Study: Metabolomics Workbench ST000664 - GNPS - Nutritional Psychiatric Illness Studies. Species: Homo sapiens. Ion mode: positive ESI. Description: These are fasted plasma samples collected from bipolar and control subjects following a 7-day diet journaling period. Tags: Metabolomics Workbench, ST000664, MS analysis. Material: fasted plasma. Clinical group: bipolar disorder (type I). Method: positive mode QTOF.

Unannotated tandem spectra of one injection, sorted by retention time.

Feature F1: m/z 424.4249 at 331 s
59.0631|100,
149.0193|3,
177.1087|2,
239.1517|12,
364.1964|4,
364.2471|3,
407.3246|3,
407.3895|2,
424.4243|57

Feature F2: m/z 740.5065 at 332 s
88.0771|1,
135.0815|2,
159.0361|4,
184.0695|5,
294.1478|1,
294.1667|3,
313.2747|1,
470.3730|3,
653.4228|5,
653.4540|1,
680.3599|19,
681.4533|10,
723.5156|17,
723.5551|6,
740.5093|100

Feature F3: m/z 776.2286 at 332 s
184.0720|17,
185.0741|5,
221.0824|4,
223.0630|9,
267.0035|3,
281.0501|22,
297.0800|7,
313.1535|5,
341.0158|11,
355.0729|44,
359.0284|5,
371.0994|39,
389.1143|6,
429.0902|20,
445.1152|21,
503.1096|8,
741.1800|13,
776.2296|100

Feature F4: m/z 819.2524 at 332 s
59.0631|10,
184.0746|2,
195.0402|4,
389.0728|2,
453.3716|2,
453.3806|4,
722.0057|4,
819.2451|100

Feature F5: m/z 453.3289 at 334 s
187.0349|23,
217.0195|8,
240.1529|2,
259.0646|14,
379.2816|11,
407.3394|4,
417.3694|9,
435.3671|20,
436.3600|4,
453.3313|100

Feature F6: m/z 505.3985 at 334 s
59.0630|100,
165.1021|2,
195.0383|2,
445.3595|3,
447.3796|2,
488.3714|2,
505.4023|48

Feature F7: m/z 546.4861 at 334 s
83.0849|4,
100.1137|92,
429.3770|4,
468.3181|2,
528.3336|14,
546.4818|100

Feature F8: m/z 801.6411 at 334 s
125.0022|1,
184.0738|23,
185.0752|2,
601.5348|2,
617.4434|1,
618.4496|4,
742.4236|1,
742.4544|3,
783.6123|2,
784.5252|1,
799.0720|1,
801.6400|100

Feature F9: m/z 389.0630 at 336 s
116.9684|29,
134.9779|5,
152.9915|2,
195.0361|100,
371.0531|18,
389.0637|7

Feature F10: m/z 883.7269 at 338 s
184.0733|4,
437.3587|31,
469.3624|100,
689.5554|19,
883.7277|20

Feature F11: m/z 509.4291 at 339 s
59.0631|42,
151.0753|3,
165.0897|3,
177.0901|5,
195.0381|3,
247.1712|4,
307.2270|3,
321.2340|3,
335.2517|3,
373.3091|3,
390.9713|3,
391.3233|6,
409.3257|10,
448.9865|6,
449.0203|3,
451.3750|23,
474.3575|6,
509.4278|100

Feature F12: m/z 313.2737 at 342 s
57.0722|3,
59.0634|2,
71.0882|3,
85.1029|2,
91.0561|33,
95.0877|2,
118.0903|1,
119.0892|1,
121.0264|1,
149.0235|40,
173.1557|2,
205.0852|10,
239.0722|2,
239.2343|1,
257.2445|3,
295.2054|1,
296.2031|3,
313.2729|100

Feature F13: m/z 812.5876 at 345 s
184.0737|17,
627.5255|7,
754.5332|100,
812.5882|51

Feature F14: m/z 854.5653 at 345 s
184.0732|15,
577.5170|69,
837.5421|8,
854.5665|100

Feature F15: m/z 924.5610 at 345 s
184.0739|10,
730.5336|100,
924.5554|25

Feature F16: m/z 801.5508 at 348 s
184.0736|80,
185.0761|8,
219.1741|100,
742.5066|3,
743.5313|3,
784.5172|14,
784.5557|6

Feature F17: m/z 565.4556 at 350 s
59.0633|9,
116.9687|3,
195.0354|27,
268.9484|4,
310.9952|5,
329.0070|13,
353.0428|2,
371.0531|100,
429.3711|8,
489.3911|24,
550.4233|2,
565.4547|36

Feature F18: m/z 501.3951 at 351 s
75.0271|2,
107.0154|3,
117.0368|32,
143.0885|4,
161.1269|4,
217.1203|3,
314.2716|5,
315.0168|5,
327.2828|5,
341.3032|67,
354.9770|3,
396.9822|5,
397.0103|5,
409.3461|7,
409.3700|3,
483.3808|100,
484.4432|6

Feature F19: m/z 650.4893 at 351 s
59.0647|20,
289.2984|5,
307.2948|16,
313.2683|5,
337.2715|38,
353.2596|23,
444.3831|8,
445.3694|78,
503.4063|19,
503.4267|17,
521.4126|4,
521.4368|7,
574.4241|69,
574.4482|5,
615.4940|46,
615.5297|13,
633.5029|7,
650.4928|100

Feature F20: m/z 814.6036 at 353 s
184.0731|14,
756.5475|100,
814.6021|16

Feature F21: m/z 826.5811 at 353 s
184.0732|18,
643.4651|2,
767.4423|2,
767.4664|3,
768.5475|59,
808.5799|11,
826.5862|100

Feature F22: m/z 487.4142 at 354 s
149.0934|26,
151.0740|21,
165.0911|81,
177.0940|25,
189.0877|25,
203.1074|53,
205.1213|39,
245.1590|22,
263.1643|15,
324.8940|39,
399.3103|19,
427.0143|49,
427.3588|63,
429.3798|32,
445.3764|15,
449.7640|20,
455.3717|25,
487.4083|100

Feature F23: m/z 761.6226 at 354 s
184.0738|31,
703.5711|100,
761.6227|13

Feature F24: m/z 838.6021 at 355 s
184.0738|13,
780.5488|100,
838.6035|13

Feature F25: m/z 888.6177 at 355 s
184.0724|10,
628.5372|15,
830.5646|100,
888.6174|19

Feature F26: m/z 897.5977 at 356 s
184.0734|20,
703.5709|100,
897.5969|19

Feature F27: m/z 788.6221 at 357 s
125.0001|1,
184.0737|24,
337.2726|1,
603.5288|9,
647.5007|3,
730.5311|14,
735.5892|3,
770.6078|1,
771.6132|1,
780.5426|2,
788.6215|100

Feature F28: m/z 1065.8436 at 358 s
184.0732|14,
666.4680|15,
666.5099|3,
703.5729|100,
703.6190|2,
704.5540|2,
725.5159|8,
725.5511|65,
726.5587|5,
780.5493|24,
829.5339|2,
1065.8427|21

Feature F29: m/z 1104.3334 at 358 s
184.0706|12,
666.4783|22,
703.5762|97,
703.6318|4,
725.5554|100,
726.5291|3,
726.5633|3,
726.5956|4,
743.4694|4,
780.5971|7,
802.4829|6,
802.5372|11,
1104.3275|25

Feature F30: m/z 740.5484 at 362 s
184.0724|14,
313.2748|1,
314.2759|1,
315.2827|1,
597.4778|3,
598.4855|4,
599.4899|28,
705.5347|1,
706.5434|5,
707.5281|1,
707.5571|3,
740.5450|100

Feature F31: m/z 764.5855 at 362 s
184.0733|17,
623.4995|10,
706.5342|100,
764.5782|20

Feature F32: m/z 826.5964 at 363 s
184.0737|20,
627.5352|4,
768.5489|100,
808.5800|3,
826.5906|77

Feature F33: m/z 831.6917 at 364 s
184.0731|63,
185.0761|6,
648.4958|3,
772.4972|4,
828.9020|2,
831.6837|100

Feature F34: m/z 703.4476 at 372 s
125.0008|2,
184.0737|100,
685.5598|4,
703.4485|71

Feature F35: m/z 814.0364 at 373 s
184.0733|49,
341.3053|13,
342.3064|4,
478.3422|4,
526.3583|4,
628.5120|5,
628.5370|30,
629.5219|6,
629.5492|33,
630.5137|5,
754.4680|19,
755.5998|20,
756.5494|100,
782.5652|5,
803.5760|4,
806.5716|16,
807.5806|4,
814.0333|48

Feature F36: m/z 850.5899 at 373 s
184.0730|12,
267.0016|1,
281.0506|2,
297.0806|2,
341.0152|1,
341.0275|1,
355.0680|7,
371.1005|4,
429.0846|1,
445.1188|4,
503.1137|1,
519.1323|1,
792.5676|1,
792.5960|1,
806.5659|2,
815.2215|1,
832.5825|1,
850.5897|100

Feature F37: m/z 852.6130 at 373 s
184.0739|17,
297.0862|2,
355.0716|6,
357.0624|4,
371.1008|3,
372.1010|2,
373.1013|3,
429.0820|3,
445.1196|3,
447.1109|3,
794.5590|100,
817.1912|3

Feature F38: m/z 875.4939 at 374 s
116.9678|6,
184.0734|26,
195.0352|79,
532.2744|6,
806.5554|92,
815.5041|4,
815.5469|46,
817.6003|6,
875.4922|100

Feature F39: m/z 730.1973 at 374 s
125.0008|2,
184.0735|100,
185.0771|9

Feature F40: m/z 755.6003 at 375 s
124.9988|1,
146.9809|1,
184.0735|25,
185.0782|1,
550.4782|1,
550.4939|1,
571.4596|1,
572.4675|5,
695.4641|1,
696.4609|11,
734.5644|1,
737.5818|2,
753.1891|1,
755.5928|100

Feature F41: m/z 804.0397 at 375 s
184.0733|56,
185.0768|6,
621.4808|13,
745.4708|14,
782.5624|83,
783.5659|100,
784.5689|42

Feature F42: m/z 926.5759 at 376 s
184.0734|12,
732.5475|100,
866.5538|2,
926.5765|26

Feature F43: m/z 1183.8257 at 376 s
184.0750|13,
621.4694|5,
745.4819|4,
758.5580|8,
766.5580|12,
767.5774|5,
780.5399|18,
782.5599|91,
783.5735|27,
784.5573|12,
784.6035|5,
785.5695|10,
792.5954|5,
804.5418|100,
805.5450|8,
805.5759|9,
806.5701|6,
1183.8219|23

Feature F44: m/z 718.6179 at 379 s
125.0001|3,
184.0733|100,
185.0762|20,
700.5803|4

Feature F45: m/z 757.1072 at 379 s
184.0733|100,
185.0749|9,
502.3368|5,
732.5379|8,
754.1287|3,
754.5416|4

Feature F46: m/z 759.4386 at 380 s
86.0981|4,
125.0002|10,
184.0728|100,
184.8497|3,
184.9623|6,
185.0754|35,
496.3352|4,
497.3370|4,
576.5015|2,
757.1312|17

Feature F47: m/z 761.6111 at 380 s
125.0001|3,
184.0735|100,
185.0763|48,
186.0776|38,
187.0802|6,
759.1275|7,
759.5692|2

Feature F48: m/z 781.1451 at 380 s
146.9810|9,
184.0731|100,
185.0761|20,
186.0768|7,
575.4995|12,
576.5016|15,
597.4788|37,
598.4856|28,
621.4827|6,
721.4725|45,
722.4775|42,
745.4723|12,
758.5615|67,
759.5646|82,
760.5720|99,
761.5756|68,
762.5565|5,
762.5807|18

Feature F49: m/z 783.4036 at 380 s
86.0982|3,
125.0001|7,
184.0727|100,
185.0757|38,
496.3355|2,
497.3402|2,
781.0529|13

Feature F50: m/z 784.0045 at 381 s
86.0976|3,
125.0001|6,
184.0728|100,
185.0760|27,
186.0778|2,
781.0488|4

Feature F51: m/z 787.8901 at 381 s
125.0018|3,
184.0724|99,
185.0762|21,
186.0766|22,
187.0799|7,
646.4925|3,
758.5601|98,
759.5732|26,
782.5662|100,
783.5632|24,
784.5638|20,
785.0308|5,
785.0920|3

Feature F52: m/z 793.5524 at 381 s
184.0720|100,
185.0745|14,
608.5535|11,
621.4628|4,
621.4932|12,
622.4849|5,
745.4660|15,
758.5693|28,
759.5432|3,
759.5702|19,
760.5715|16,
761.5709|4,
780.5369|9,
782.5681|61,
783.5663|16,
784.5720|17,
785.5760|8,
786.5590|3

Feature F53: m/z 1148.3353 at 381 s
184.0708|7,
597.4921|3,
721.4656|6,
721.4958|2,
758.5582|87,
759.5462|3,
759.5726|8,
780.5437|100,
781.5552|5,
782.5629|2,
783.5673|3,
1148.3359|28

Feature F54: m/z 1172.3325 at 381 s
184.0754|20,
597.4662|14,
721.4530|9,
745.4789|14,
758.5445|12,
758.5776|22,
759.5359|6,
759.5565|9,
780.5531|68,
781.5606|16,
782.5351|16,
782.5771|60,
783.5836|19,
792.6043|11,
794.5848|19,
804.5408|100,
828.5365|8,
1172.3325|50

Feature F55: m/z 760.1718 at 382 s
86.0982|3,
125.0004|6,
184.0732|100,
185.0761|36,
186.0777|10,
757.1264|2,
758.1271|3

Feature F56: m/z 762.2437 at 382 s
125.0010|3,
184.0733|100,
185.0762|46,
186.0773|39,
187.0797|8,
759.5550|4,
760.1353|3,
760.5721|5

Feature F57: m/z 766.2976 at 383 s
184.0724|76,
314.2830|2,
579.5291|5,
580.5372|10,
581.5377|14,
623.5012|15,
624.5004|20,
625.5013|100,
713.6024|3,
732.5494|12,
733.5609|2,
749.5532|3,
756.5514|8,
758.5635|62,
759.5785|4

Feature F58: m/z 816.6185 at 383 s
184.0732|15,
758.5639|100,
816.6176|13

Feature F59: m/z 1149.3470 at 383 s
184.0724|7,
758.5625|100,
759.5630|11,
780.5416|7,
781.5543|5,
782.5637|50,
783.5637|4

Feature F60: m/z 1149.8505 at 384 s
184.0724|11,
758.5635|100,
759.5655|50,
760.5701|3,
780.5450|3,
781.5485|4,
782.5623|52,
783.5659|26
